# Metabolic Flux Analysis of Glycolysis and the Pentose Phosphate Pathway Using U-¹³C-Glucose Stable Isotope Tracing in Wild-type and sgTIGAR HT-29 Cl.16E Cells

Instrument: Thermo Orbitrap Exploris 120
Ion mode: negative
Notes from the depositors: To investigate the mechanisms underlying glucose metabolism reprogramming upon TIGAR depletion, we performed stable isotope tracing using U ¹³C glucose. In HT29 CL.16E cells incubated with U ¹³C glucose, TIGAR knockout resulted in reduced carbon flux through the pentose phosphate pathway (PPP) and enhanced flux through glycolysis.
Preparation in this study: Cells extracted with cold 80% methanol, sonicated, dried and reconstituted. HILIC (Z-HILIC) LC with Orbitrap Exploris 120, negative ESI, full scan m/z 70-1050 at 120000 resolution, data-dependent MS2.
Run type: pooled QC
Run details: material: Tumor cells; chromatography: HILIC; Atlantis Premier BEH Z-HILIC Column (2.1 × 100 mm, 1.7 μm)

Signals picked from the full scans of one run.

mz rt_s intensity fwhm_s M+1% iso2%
358.8693 354 6.9e4 7 - -
362.8407 354 4.9e4 7 - -
270.0030 354 4.3e4 32 - -
258.9265 354 3.3e4 14 - -
314.9652 354 3.3e4 5 - -
380.8514 354 2.9e4 7 - -
356.8329 354 2.8e4 7 - -
331.9477 354 2.7e4 5 27 -
220.8998 354 2.7e4 7 - -
322.8481 354 2.5e4 9 - -
180.8423 354 2.3e4 5 - -
154.9656 355 2.0e5 5 - -
260.8923 355 2.0e5 7 - -
232.9395 355 4.3e4 5 - -
178.8442 355 2.1e4 5 - -
209.0303 355 1.4e5 4 - -
195.9058 355 1.2e5 7 - -
192.9114 355 3.8e4 7 - -
176.8953 355 3.8e4 7 - -
170.9392 355 3.5e4 5 - -
196.9034 355 3.4e4 7 - -
236.9532 355 2.7e4 7 - -
281.0044 355 2.3e4 3 - -
378.9813 356 1.5e5 3 8 -
199.0014 356 1.0e5 3 - -
160.9622 356 5.4e4 4 - -
276.8663 356 3.9e4 7 - -
220.9832 356 3.3e4 3 - -
242.9653 356 3.2e4 3 - -
356.9995 356 2.7e4 3 - -
344.0000 356 2.1e4 3 - -
365.5200 356 1.1e5 3 25 -
302.9029 356 4.7e4 7 - -
274.1409 356 2.9e4 4 - -
198.0173 356 2.6e4 3 - -
341.0254 357 2.5e4 3 - -
305.8775 357 2.2e4 7 - -
200.9547 357 1.6e5 7 - -
364.9607 357 1.2e5 6 - -
342.8953 357 1.0e5 7 - -
298.9316 357 5.2e4 7 - -
342.9664 357 4.3e4 7 - -
305.0232 357 3.3e4 7 - -
285.9323 357 3.1e4 6 - -
319.0436 358 1.9e5 3 11 -
260.9632 358 7.8e4 8 15 12
260.9984 358 5.0e4 4 - -
283.0286 358 4.5e4 7 - -
223.0202 358 4.3e4 7 - -
258.9134 358 3.4e4 7 - -
384.0330 358 3.3e4 2 - -
380.9345 358 2.7e4 6 - -
154.9283 358 2.0e4 8 - -
296.0823 358 8.7e4 11 13 -
217.9919 358 6.1e4 5 - -
178.9727 359 1.6e5 17 - -
336.0509 359 9.2e4 3 - -
280.9210 359 7.4e4 4 - -
308.0989 359 3.0e4 3 - -
188.0564 359 2.7e4 2 - -
327.0016 359 2.1e4 2 - -
151.9846 359 5.5e4 7 - -
263.0413 359 2.3e4 3 - -
241.0595 360 1.7e5 3 13 -
387.1173 360 1.3e5 3 16 -
365.1201 360 5.9e4 2 - -
190.0491 360 1.0e5 3 - -
219.5626 360 9.5e4 3 22 -
201.0711 360 5.8e4 7 - -
205.0353 360 3.6e4 4 - -
174.9884 360 2.1e4 5 - -
351.1044 361 1.1e5 3 20 -
154.0147 361 4.3e4 3 - -
197.5677 361 4.2e4 2 - -
360.5279 361 3.2e4 3 - -
323.0285 361 2.4e4 3 - -
187.0362 361 2.2e4 3 - -
191.0344 361 2.2e4 7 - -
202.0788 361 1.6e5 7 20 -
246.0205 361 8.4e4 8 - -
160.0377 361 7.2e4 2 - -
169.0403 361 6.0e4 5 - -
161.0218 361 5.9e4 2 - -
225.0647 361 3.1e4 5 - -
349.0540 361 3.0e4 5 - -
163.0249 361 2.9e4 11 - -
204.0646 361 2.9e4 3 - -
332.0211 361 3.7e4 3 - -
221.0603 361 3.1e4 5 - -
227.0741 361 3.0e4 2 - -
182.0589 361 2.8e4 7 - -
157.0394 361 2.7e4 3 - -
288.9791 361 2.4e4 4 - -
281.0393 361 2.3e4 6 31 -
250.0462 361 2.3e4 7 - -
173.0455 361 2.2e4 4 - -
269.0892 361 2.0e4 10 - -
165.0405 362 1.1e5 10 - -
159.0108 362 5.4e4 11 - -
296.8823 362 2.1e4 7 - -
250.9716 362 5.9e4 3 27 -
279.0349 362 5.8e4 10 - -
319.0436 363 1.9e5 3 10 3
158.0097 363 4.1e4 2 - -
396.0542 363 3.1e4 2 - -
195.0510 363 1.1e5 11 - -
245.0867 363 2.1e4 5 - -
269.1394 364 2.4e4 14 - -
378.0968 364 2.1e4 2 - -
155.0462 364 3.9e4 11 - -
280.9209 365 6.3e4 6 - -
209.0455 365 3.2e4 13 - -
355.5768 365 2.5e4 4 - -
286.9916 365 2.1e4 7 - -
306.0765 365 6.4e4 7 - -
285.0494 365 3.5e4 3 - -
364.0819 366 1.4e5 3 14 -
204.9883 366 1.0e5 10 6 -
184.0017 366 5.7e4 3 - -
272.0888 366 4.4e4 3 - -
255.4778 366 2.9e4 3 - -
216.9284 366 2.7e4 6 - -
205.9836 366 2.7e4 3 - -
288.0837 366 2.2e4 4 - -
378.9820 367 8.2e4 2 - -
282.9576 367 7.9e4 4 - -
217.9919 367 3.6e4 4 - -
341.0252 367 3.2e4 4 - -
172.0629 367 2.5e4 12 - -
260.9632 367 2.4e4 5 - -
181.9473 367 2.1e4 6 - -
364.9608 367 2.0e4 3 - -
199.0013 367 2.2e5 3 4 -
319.0435 367 1.7e5 3 11 -
200.9545 367 7.7e4 3 - -
160.9622 367 7.0e4 3 - -
281.0043 367 5.6e4 3 - -
376.0948 367 3.6e4 2 - -
238.9104 367 3.5e4 4 - -
317.1476 367 3.1e4 2 - -
344.0001 367 3.1e4 3 - -
223.0013 367 3.1e4 3 - -
336.9999 367 2.5e4 2 - -
260.8923 367 2.4e4 4 - -
299.1360 367 2.3e4 3 - -
220.9832 368 7.9e4 3 - -
236.0234 368 7.2e4 2 - -
235.9916 368 6.6e4 11 - -
223.0203 368 2.2e4 5 - -
300.9786 368 2.2e4 3 - -
358.9476 368 9.5e4 2 - -
378.9702 368 9.4e4 2 - -
314.9651 368 7.0e4 2 - -
154.9987 368 6.4e4 3 - -
289.1153 368 5.1e4 3 - -
271.1049 368 3.6e4 3 - -
176.8954 368 3.3e4 3 - -
282.9752 368 2.8e4 2 - -
271.9995 369 5.6e4 4 - -
302.0080 369 2.6e4 4 - -
154.9656 369 2.4e4 4 - -
353.8989 369 9.1e4 2 - -
280.0261 369 6.7e4 3 - -
163.8878 369 3.9e4 2 - -
276.9886 369 3.3e4 3 - -
178.9637 369 3.3e4 3 - -
379.9875 369 2.5e4 2 - -
336.8583 370 1.9e5 2 - -
197.8854 370 1.0e5 2 - -
218.9052 370 1.0e5 2 - -
238.8913 370 9.5e4 3 - -
295.8936 370 9.3e4 2 14 -
178.9507 370 8.6e4 3 - -
358.8396 370 7.8e4 3 - -
180.8828 370 6.1e4 2 - -
238.8793 370 4.3e4 2 - -
336.0619 370 3.6e4 4 - -
198.8813 370 3.5e4 2 - -
232.8834 370 3.2e4 2 - -
380.8206 370 2.8e4 2 - -
171.9106 370 2.6e4 4 - -
218.9138 370 2.3e4 2 - -
333.0270 370 2.2e4 2 - -
374.8136 370 2.1e4 2 - -
200.9452 370 1.9e5 4 5 6
252.9148 370 1.6e5 3 - -
337.0403 370 1.5e5 4 17 -
260.8733 370 1.1e5 3 - -
156.9269 370 1.0e5 3 - -
236.8931 370 6.6e4 3 - -
184.9548 370 5.9e4 3 - -
175.9370 370 4.3e4 2 - -
336.0440 370 3.6e4 4 - -
168.9814 370 3.4e4 4 - -
254.9036 370 3.1e4 2 - -
336.8684 370 3.0e4 3 - -
276.8474 370 2.4e4 3 - -
293.9971 371 2.3e5 4 - -
372.9706 371 2.2e5 1 - -
229.0024 371 8.9e4 2 - -
282.9478 371 7.8e4 4 - -
191.0081 371 7.6e4 2 - -
260.8827 371 6.8e4 3 - -
385.0056 371 6.5e4 2 - -
373.1000 371 6.4e4 3 13 -
313.0040 371 6.3e4 2 - -
154.9987 371 5.7e4 2 - -
288.9497 371 5.2e4 4 - -
371.9744 371 5.2e4 3 - -
238.9008 371 5.1e4 5 - -
384.0108 371 4.9e4 4 - -
260.9537 371 4.2e4 4 - -
270.9391 371 3.4e4 2 - -
358.8508 371 3.1e4 3 - -
181.9377 371 2.7e4 4 - -
180.8422 371 2.0e4 3 - -
314.9652 371 1.1e5 3 - -
235.9915 371 9.7e4 3 - -
159.0107 371 6.1e4 3 - -
327.0017 371 5.6e4 3 - -
279.0349 371 5.1e4 3 - -
342.8856 371 2.7e4 3 - -
203.0562 371 2.4e4 3 - -
154.0622 372 1.1e5 3 - -
178.9727 372 8.2e4 3 - -
195.0509 372 6.0e4 11 - -
172.9580 372 5.8e4 3 - -
204.9883 372 5.3e4 3 - -
280.9210 372 3.7e4 3 - -
223.0202 372 3.6e4 3 - -
155.0463 372 2.6e4 3 - -
282.9576 372 1.4e5 3 - -
330.9600 372 1.0e5 2 - -
200.9544 372 6.5e4 3 - -
283.0286 372 5.0e4 4 20 -
364.9615 372 4.1e4 3 - -
260.9632 372 3.7e4 3 - -
260.8924 372 3.5e4 3 - -
198.9178 372 3.5e4 3 - -
161.9137 372 3.3e4 3 - -
238.9106 372 3.0e4 2 - -
305.0232 372 2.9e4 3 - -
368.0590 372 2.3e4 3 - -
365.0300 372 2.1e4 3 - -
246.9811 372 2.1e4 3 - -
272.8832 373 1.3e5 3 - -
171.0299 373 6.8e4 3 - -
390.9685 373 5.4e4 3 18 -
189.0406 373 5.0e4 3 - -
318.0942 373 4.2e4 3 - -
294.0146 373 4.1e4 3 - -
263.0413 373 2.7e4 2 - -
273.8831 373 2.5e4 3 - -
332.1099 373 2.4e4 3 - -
187.0249 373 2.2e4 4 - -
241.0594 373 1.5e5 4 - -
349.0538 373 9.1e4 3 - -
372.9707 373 4.6e4 1 - -
243.0621 373 4.4e4 3 - -
204.9987 373 2.9e4 2 - -
304.9796 373 2.0e4 4 - -
244.9523 374 2.1e5 2 - -
262.9630 374 2.0e5 2 - -
178.8843 374 9.7e4 7 - -
284.9107 374 7.7e4 2 - -
356.9896 374 7.7e4 2 - -
358.9478 374 6.4e4 2 - -
205.0354 374 3.6e4 9 - -
337.0001 374 3.1e4 2 - -
370.9777 374 2.3e4 2 - -
318.9897 374 2.2e4 3 - -
312.4637 374 1.6e5 5 29 -
226.9418 374 1.3e5 2 - -
174.9374 374 7.2e4 5 - -
174.0230 374 5.7e4 3 - -
393.4902 374 4.3e4 2 - -
346.0887 374 4.2e4 2 - -
374.8924 374 4.1e4 4 - -
178.9600 374 3.9e4 9 - -
355.5768 374 3.9e4 3 - -
328.0786 374 2.7e4 2 - -
360.1047 374 2.4e4 2 - -
281.4637 374 2.4e4 5 - -
191.9837 374 2.2e4 8 - -
304.4704 375 1.9e5 4 35 -
346.0556 375 1.7e5 5 13 -
260.8604 375 1.6e5 4 16 13
157.0357 375 1.3e5 5 - -
280.9493 375 7.2e4 7 - -
161.0217 375 7.1e4 2 - -
160.0377 375 7.1e4 2 - -
298.1295 375 7.0e4 8 - -
305.4691 375 6.6e4 3 19 -
343.0373 375 6.2e4 4 35 31
311.4693 375 6.1e4 5 35 -
293.4859 375 5.9e4 4 25 -
158.9254 375 4.8e4 6 - -
195.9479 375 4.7e4 4 21 -
272.4803 375 4.1e4 5 - -
174.9923 375 4.0e4 7 - -
333.0935 375 4.0e4 2 - -
313.4757 375 3.5e4 2 - -
332.8820 375 3.4e4 4 - -
313.4631 375 3.2e4 4 - -
334.4813 375 3.2e4 3 57 -
363.0500 375 3.1e4 3 - -
339.1996 375 3.0e4 3 - -
274.4600 375 2.9e4 3 43 -
325.1845 375 2.8e4 5 - -
159.0424 375 2.6e4 3 - -
311.1685 375 2.5e4 5 - -
378.8724 375 2.3e4 4 - -
301.0675 375 2.3e4 2 - -
157.0395 375 2.3e4 2 - -
232.9755 375 2.1e4 7 - -
167.9971 375 2.0e4 3 - -
264.9759 375 1.9e5 4 24 -
296.8821 375 1.7e5 5 12 13
265.1477 375 1.5e5 5 14 -
302.4639 375 9.5e4 5 31 -
284.9782 375 9.4e4 3 33 -
158.9391 375 9.2e4 5 - -
293.4585 375 8.4e4 5 30 -
184.0102 375 8.0e4 5 - -
294.8931 375 5.0e4 5 - -
303.4581 375 4.9e4 4 37 -
275.0884 375 3.6e4 3 - -
236.9928 375 3.6e4 2 - -
304.0783 375 3.5e4 5 - -
312.9368 375 3.2e4 5 - -
353.1999 375 3.1e4 5 - -
231.9783 375 2.0e4 5 - -
290.9677 376 4.6e4 12 - -
309.1740 376 4.2e4 5 - -
288.9963 376 3.3e4 7 - -
320.8820 376 3.2e4 5 - -
280.4502 376 3.1e4 4 - -
159.0149 376 3.1e4 7 - -
395.0874 376 2.2e4 3 - -
276.8829 376 2.2e4 5 - -
206.4593 376 2.7e4 3 - -
274.0569 376 2.4e4 4 - -
389.1316 376 2.9e4 4 - -
218.9421 376 2.2e4 11 - -
198.9057 376 2.1e4 4 - -
235.9736 377 1.3e5 7 6 -
274.8721 378 4.5e4 5 - -
197.8948 378 3.6e4 5 - -
254.0781 378 3.3e4 3 - -
244.0464 378 2.8e4 4 - -
260.0887 378 2.4e4 3 - -
256.0937 379 3.0e4 3 - -
230.0304 379 2.1e4 3 - -
181.0619 379 2.0e4 3 - -
185.0567 379 2.3e5 3 7 -
272.0887 379 1.6e5 3 10 -
320.0557 379 1.6e5 3 12 -
168.0303 379 1.4e5 3 7 -
304.0609 379 1.4e5 3 9 -
263.0342 379 1.1e5 2 10 -
346.9823 379 1.1e5 3 19 -
354.9161 379 6.8e4 3 - -
306.0764 379 6.5e4 4 - -
209.0237 379 5.4e4 2 - -
274.1044 379 5.0e4 3 - -
336.0870 379 4.5e4 3 - -
223.9869 379 4.1e4 2 - -
276.9730 379 3.9e4 2 - -
212.0200 379 3.3e4 2 - -
382.0304 379 3.2e4 3 - -
236.9876 380 1.9e5 9 6 -
360.0482 380 1.3e5 2 - -
318.0935 380 9.5e4 3 11 -
269.0390 380 6.1e4 3 - -
314.9652 380 5.7e4 8 - -
235.9913 380 4.8e4 10 - -
336.0439 380 3.2e4 4 - -
238.8701 380 3.4e4 9 - -
159.0106 380 2.8e4 9 - -
300.0837 380 2.7e4 3 - -
291.0210 380 2.3e4 3 - -
226.9418 381 1.7e5 4 - -
284.9108 381 1.1e5 4 - -
288.9593 381 6.4e4 4 - -
244.9523 381 4.0e4 3 - -
352.9945 381 2.1e4 5 - -
285.0726 381 7.4e4 4 11 -
324.5740 381 4.8e4 3 25 -
371.9740 381 3.4e4 7 - -
237.8711 381 3.1e4 10 - -
187.0724 381 2.7e4 4 - -
312.8554 381 2.5e4 6 - -
327.0019 381 2.5e4 9 - -
304.9793 381 2.0e4 13 - -
242.8728 381 2.0e4 8 - -
288.9496 382 1.6e5 10 - -
192.9616 382 4.4e4 9 - -
240.8707 382 4.1e4 10 - -
234.8721 382 2.9e4 8 - -
188.0565 382 2.8e4 4 - -
